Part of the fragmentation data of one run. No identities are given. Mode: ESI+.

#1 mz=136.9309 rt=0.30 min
136.9309:100 118.9204:26 100.0239:3 88.9525:1 84.9597:5 82.0136:1

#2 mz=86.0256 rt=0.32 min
86.0232:2 84.0151:6 79.0179:100 75.0099:7

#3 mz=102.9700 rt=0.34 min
102.9701:23 84.9597:100 79.0179:3 75.0999:4

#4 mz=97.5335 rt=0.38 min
90.9475:2 88.0231:40 86.0257:3 86.0066:6 81.0698:4 79.0179:100

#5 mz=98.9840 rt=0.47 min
98.9840:100 96.0091:1 90.9476:2 88.0230:2 88.0041:1 87.0040:15 79.0179:5 77.9987:2

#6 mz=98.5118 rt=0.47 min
96.0092:7 90.9476:13 87.0040:100 81.0699:3 81.0336:3 80.0497:2 77.9988:11

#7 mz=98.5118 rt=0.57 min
96.0092:8 90.9476:13 87.0040:100 81.0336:3 77.9988:11

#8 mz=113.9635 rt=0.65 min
113.9635:35 108.9581:25 96.0805:3 91.0573:8 90.9476:100 86.0601:12 79.0543:3

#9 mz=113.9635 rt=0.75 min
113.9635:32 108.9581:27 96.0806:3 91.0573:7 90.9476:100 86.0600:9

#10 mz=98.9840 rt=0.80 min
98.9840:100 97.0094:1 96.0091:4 90.9476:5 88.0042:2 87.0040:37 81.0698:1 81.0448:1 79.0181:1 77.9988:3

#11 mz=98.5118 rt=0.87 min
96.0092:8 90.9476:13 87.0040:100 77.9989:10

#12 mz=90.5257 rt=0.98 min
88.9550:2 88.0231:53 88.0041:9 79.0180:100

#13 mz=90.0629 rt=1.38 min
90.0631:3 88.0231:50 87.0041:18 79.0180:100

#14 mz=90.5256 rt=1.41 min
88.0231:54 79.0179:100

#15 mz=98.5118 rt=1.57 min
96.0092:8 90.9475:12 87.0040:100 77.9988:11

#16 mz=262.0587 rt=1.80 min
248.9909:7 247.0116:34 230.9809:5 229.0012:100 227.0220:83

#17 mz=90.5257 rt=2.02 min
88.0231:58 79.0179:100

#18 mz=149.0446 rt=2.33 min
149.0447:100 134.0204:1 133.0121:3 93.0365:8 91.0573:16 75.0261:9

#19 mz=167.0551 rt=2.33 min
167.0552:100 151.0238:9 149.0447:32 143.9966:1 120.9806:1 102.9701:2 84.9597:15

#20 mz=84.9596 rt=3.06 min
85.0759:10 85.0647:7 85.0396:8 85.0284:4 84.9596:100

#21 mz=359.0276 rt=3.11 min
359.0280:47 344.9760:100 342.9963:7 326.9630:3 324.9854:3 91.0573:24

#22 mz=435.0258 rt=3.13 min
420.9768:2 418.9949:100 417.0169:30 404.9399:15 402.9630:31 400.9828:4 374.1367:3 359.1510:4 300.0995:4 224.9966:2 222.0040:2 220.9349:3 102.0911:2 90.9764:2

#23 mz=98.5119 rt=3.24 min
90.9476:19 87.0040:100 82.0292:4 81.0699:13 81.0449:3 79.0543:3 77.9989:5

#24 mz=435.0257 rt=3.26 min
435.0268:2 420.9735:2 418.9946:100 417.0152:24 404.9434:5 402.9633:32 400.9834:6 344.9758:2

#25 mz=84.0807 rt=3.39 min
84.0808:40 84.0444:100 83.5031:2

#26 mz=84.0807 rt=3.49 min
84.0807:100 81.9577:4

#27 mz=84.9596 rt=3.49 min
85.0760:12 85.0647:7 85.0514:2 85.0396:12 85.0282:4 84.9597:100

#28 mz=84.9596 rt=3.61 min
84.9597:100 81.0237:2

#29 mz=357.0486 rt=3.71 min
342.9967:30 341.0171:5 324.9857:17 114.0731:2 93.0366:3 91.0572:100 75.0262:3

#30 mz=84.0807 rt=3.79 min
84.0807:38 84.0444:100

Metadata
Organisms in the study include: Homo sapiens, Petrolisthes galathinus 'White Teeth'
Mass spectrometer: Q Exactive
Study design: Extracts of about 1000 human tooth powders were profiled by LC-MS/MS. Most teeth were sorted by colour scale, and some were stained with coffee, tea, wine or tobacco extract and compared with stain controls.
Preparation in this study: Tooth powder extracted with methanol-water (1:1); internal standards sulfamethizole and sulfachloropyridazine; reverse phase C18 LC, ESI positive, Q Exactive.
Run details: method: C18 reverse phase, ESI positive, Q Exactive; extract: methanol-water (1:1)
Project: phase2 1000 teeth
